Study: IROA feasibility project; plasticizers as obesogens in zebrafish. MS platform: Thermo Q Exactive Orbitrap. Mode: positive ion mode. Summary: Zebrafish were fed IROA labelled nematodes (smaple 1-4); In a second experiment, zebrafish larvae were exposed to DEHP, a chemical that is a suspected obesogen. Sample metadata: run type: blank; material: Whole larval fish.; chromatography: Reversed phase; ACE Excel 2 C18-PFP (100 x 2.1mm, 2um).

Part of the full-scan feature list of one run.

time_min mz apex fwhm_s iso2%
7.94 228.133 6.9e5 2 -
7.94 220.116 3.6e5 2 -
7.97 216.138 4.9e5 2 -
8.03 155.118 6.4e5 2 -
8.04 197.078 6.2e5 2 -
8.12 266.121 2.0e6 2 2
8.12 274.139 4.1e6 2 1
8.12 273.135 3.6e5 2 -
8.12 146.093 3.0e6 2 -
8.13 228.133 8.4e7 2 -
8.13 220.116 4.0e7 2 1
8.13 99.531 8.1e6 4 -
8.13 227.131 7.5e6 2 -
8.13 153.111 6.4e6 2 -
8.13 83.060 4.6e6 2 -
8.13 79.018 1.4e6 15 -
8.13 219.110 1.3e6 2 -
8.13 229.140 8.8e5 2 -
8.13 183.141 7.7e5 2 -
8.13 174.110 6.1e5 2 -
8.13 152.108 4.7e5 2 -
8.13 76.030 4.5e5 1 -
8.13 176.126 3.8e5 2 -
8.13 111.039 3.3e6 3 -
8.13 181.125 1.4e6 2 -
8.13 179.110 9.0e5 2 -
8.13 230.138 4.2e5 2 -
8.17 169.086 4.2e5 3 -
8.21 304.149 1.1e6 2 -
8.21 296.131 5.0e5 2 -
8.23 211.094 4.6e5 2 -
8.24 90.526 1.5e7 248 -
8.24 91.027 1.0e6 330 -
8.32 92.522 4.3e5 223 -
8.35 271.115 6.6e5 2 1
8.41 295.114 4.2e5 3 -
8.44 271.114 6.3e5 2 2
8.47 179.109 1.7e6 2 -
8.47 171.089 6.2e5 2 -
8.51 134.045 3.8e7 2 1
8.51 178.035 6.1e6 2 1
8.51 256.079 5.0e6 2 1
8.51 138.013 4.0e6 3 -
8.51 116.034 2.3e6 2 -
8.51 132.029 1.9e6 2 12
8.51 88.039 1.5e6 2 -
8.51 160.024 1.4e6 2 1
8.51 197.008 1.1e6 2 2
8.51 129.007 1.0e6 3 -
8.51 74.024 4.5e5 2 -
8.51 171.992 4.5e5 234 -
8.51 127.526 4.1e5 3 -
8.51 200.017 3.8e5 2 -
8.51 175.013 3.5e5 2 -
8.51 149.521 3.8e6 3 2
8.51 83.060 2.3e6 3 -
8.51 213.018 5.1e5 3 -
8.51 116.018 3.9e5 3 -
8.51 150.023 3.8e5 3 -
8.53 283.115 3.7e5 4 -
8.54 140.068 6.0e5 88 -
8.57 157.086 4.5e5 3 -
8.64 222.134 3.4e5 2 -
8.66 271.114 5.0e5 2 2
8.67 149.045 3.9e5 5 -
8.69 329.156 4.0e5 2 -
8.72 167.083 4.8e6 2 -
8.72 189.065 6.9e5 2 -
8.72 111.020 8.6e5 227 -
8.74 212.118 7.4e5 2 -
8.75 169.086 5.1e5 2 -
8.78 111.080 3.5e5 3 -
8.78 171.101 5.3e5 3 -
8.79 163.133 9.3e6 4 1
8.79 185.115 7.6e6 4 1
8.79 107.070 1.0e6 4 -
8.79 180.159 1.0e6 3 -
8.79 208.190 4.1e5 4 -
8.80 88.023 4.1e5 63 -
8.83 81.521 3.0e6 73 -
8.84 329.156 4.0e5 2 -
8.88 171.102 3.7e5 3 -
8.90 228.133 1.0e6 2 -
8.90 224.124 5.9e5 2 -
8.93 217.107 4.6e5 2 -
8.93 239.088 8.7e5 2 1
8.93 271.114 5.6e5 3 -
8.95 70.012 8.9e5 9 -
8.99 110.020 1.5e6 279 -
9.05 329.156 3.7e5 3 -
9.06 81.521 3.0e6 12 -
9.09 70.012 9.3e5 20 -
9.17 81.521 3.0e6 5 -
9.23 155.059 6.6e5 2 -
9.23 189.112 5.3e5 2 -
9.24 171.101 8.9e5 2 -
9.27 81.521 3.2e6 7 -
9.31 81.521 3.0e6 2 -
9.34 183.078 4.3e5 3 -
9.36 171.149 1.2e6 3 -
9.37 191.127 3.5e6 3 3
9.37 101.060 1.5e6 3 -
9.37 208.154 7.5e5 3 -
9.37 131.106 5.9e5 3 -
9.37 213.109 3.3e6 3 1
9.37 81.521 3.0e6 2 -
9.43 81.521 3.0e6 3 -
9.43 70.012 8.5e5 7 -
9.48 81.521 3.1e6 3 -
9.50 81.521 3.0e6 2 -
9.55 81.521 3.0e6 4 -
9.60 218.211 8.9e5 2 -
9.65 81.521 3.2e6 5 -
9.67 82.537 3.7e5 2 -
9.71 295.152 3.5e5 2 -
9.73 81.521 3.0e6 2 -
9.73 102.535 1.5e6 113 -
9.75 81.521 2.9e6 2 -
9.78 233.078 6.6e5 2 -
9.79 81.521 2.8e6 1 -
9.81 81.521 2.9e6 2 -
9.84 81.521 3.0e6 2 -
9.84 70.012 8.1e5 29 -
9.94 81.521 3.1e6 4 -
10.01 182.081 9.6e7 2 1
10.01 165.054 9.5e6 2 1
10.01 136.076 6.9e6 2 -
10.01 226.070 6.6e6 2 2
10.01 304.114 5.9e6 2 2
10.01 83.060 5.7e6 3 -
10.01 173.539 4.3e6 3 -
10.01 180.065 3.7e6 2 17
10.01 111.039 3.5e6 4 -
10.01 123.044 1.3e6 2 -
10.01 151.544 1.1e6 3 -
10.01 245.045 1.1e6 2 -
10.01 223.049 8.3e5 2 -
10.01 119.049 7.5e5 2 -
10.01 79.018 7.1e5 51 -
10.01 607.224 3.5e5 2 5
10.01 162.031 3.6e6 3 -
10.01 153.026 3.4e6 3 -
10.01 147.044 5.7e5 2 21
10.02 140.036 5.6e5 3 -
10.02 79.018 6.7e5 13 -
10.04 81.521 2.5e6 1 -
10.05 70.012 7.2e5 4 -
10.06 81.521 2.9e6 2 -
10.11 104.030 4.5e5 196 -
10.12 70.012 7.3e5 40 -
10.23 102.034 1.7e7 197 -
10.23 81.521 3.0e6 6 -
10.30 81.521 2.8e6 2 -
10.35 81.521 3.0e6 3 -
10.41 81.521 2.9e6 7 -
10.41 74.060 4.9e5 205 -
10.49 81.521 2.9e6 2 -
10.53 94.045 6.6e5 227 -
10.55 81.521 2.9e6 23 -
10.58 244.190 2.1e6 2 1
10.58 226.180 9.6e5 2 -
10.58 266.172 4.8e5 2 -
10.60 427.264 4.9e5 2 4
10.64 227.164 6.2e5 2 -
10.79 70.012 6.1e5 42 -
10.86 140.068 6.3e5 83 -
10.88 126.554 1.6e6 3 -
10.88 147.068 7.8e5 3 -
10.88 130.086 2.3e7 2 -
10.88 132.102 1.3e7 2 -
10.88 176.092 6.6e6 2 1
10.88 135.560 1.7e6 2 2
10.88 158.081 1.1e6 2 -
10.88 112.076 9.6e5 2 -
10.88 254.136 8.2e5 2 -
10.88 86.097 7.9e5 2 -
10.89 83.060 2.6e6 3 -
10.89 124.052 3.5e5 2 -
10.94 81.521 2.6e6 20 -
10.96 246.242 2.8e6 2 1
10.96 331.248 1.3e6 2 3
10.96 295.227 7.1e5 2 2
10.99 202.216 3.5e5 2 -
11.08 331.248 1.7e6 2 3
11.08 327.141 4.7e5 3 -
11.09 427.264 3.8e5 4 5
11.14 163.111 1.2e6 2 -
11.16 223.063 4.5e5 3 -
11.18 196.096 1.0e6 2 1
11.18 134.045 6.3e5 2 -
11.18 172.169 3.5e5 2 -
11.30 134.045 5.7e5 2 -
11.34 122.547 1.1e6 84 -
11.34 250.177 9.5e5 11 -
11.36 158.154 5.8e5 3 -
11.41 228.195 1.1e6 13 -
11.41 79.018 3.7e5 6 -
11.42 145.029 2.6e6 3 2
11.42 149.023 3.9e5 3 -
11.42 288.119 4.0e6 2 2
